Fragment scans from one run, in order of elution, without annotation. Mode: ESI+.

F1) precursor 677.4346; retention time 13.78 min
strong (>30%): 677.438
medium (5-30%): 365.122 401.069 438.105 482.348 559.065 572.913 607.422 631.432 675.476

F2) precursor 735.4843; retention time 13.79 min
strong (>30%): 735.483
medium (5-30%): 90.982 112.016 165.093 241.131 317.150 365.122 388.180 501.087 566.062

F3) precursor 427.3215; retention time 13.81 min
strong (>30%): 427.321
medium (5-30%): 101.064 115.970 190.907 222.985 236.253 255.143 259.909 269.150 425.349

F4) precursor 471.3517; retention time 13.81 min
strong (>30%): 471.348
medium (5-30%): 131.012 140.984 167.033 172.122 219.078 297.881 345.318 454.131 469.355

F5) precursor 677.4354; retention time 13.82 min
strong (>30%): 677.435
medium (5-30%): 203.003 313.208 355.998 365.126 366.122 511.178 631.453 632.454 675.473

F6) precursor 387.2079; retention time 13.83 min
strong (>30%): 341.199 387.207
medium (5-30%): 225.110 241.110 250.963 291.102 342.223 344.221 385.224 385.263

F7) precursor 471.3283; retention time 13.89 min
strong (>30%): 471.327
medium (5-30%): 158.985 207.016 283.177 302.986 304.976 371.243 373.119 425.294 467.859

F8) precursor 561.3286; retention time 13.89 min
strong (>30%): 559.379 559.516 561.324
medium (5-30%): 299.077 326.990 365.105 508.851 515.318 516.319 517.328

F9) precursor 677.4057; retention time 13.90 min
strong (>30%): 677.406
medium (5-30%): 155.109 244.957 246.066 365.106 491.062 511.168 513.174 553.844 631.399

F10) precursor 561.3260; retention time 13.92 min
strong (>30%): 559.381 559.518 561.324
medium (5-30%): 163.004 167.070 184.892 222.978 503.044 515.327 559.295

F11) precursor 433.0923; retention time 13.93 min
strong (>30%): 365.107
medium (5-30%): 119.083 161.020 177.016 347.096 366.110 430.285
weak (<5%): 119.103 203.050 286.698

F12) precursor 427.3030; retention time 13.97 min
strong (>30%): 427.302
medium (5-30%): 117.966 189.012 189.050 191.903 218.069 272.147 281.975 366.132 367.126

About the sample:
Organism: Homo sapiens
Acquired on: maXis
Preparation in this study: Breast milk extracted with methanol or ethanol at 50% or 80%; C18 RP-UHPLC on Bruker maXis Impact, positive-mode LC-MS/MS.
Method: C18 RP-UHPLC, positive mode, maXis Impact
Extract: 50% methanol
Material: breast milk
Data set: Breast Milk metabolomics - Solvent Screen - take 2
MassIVE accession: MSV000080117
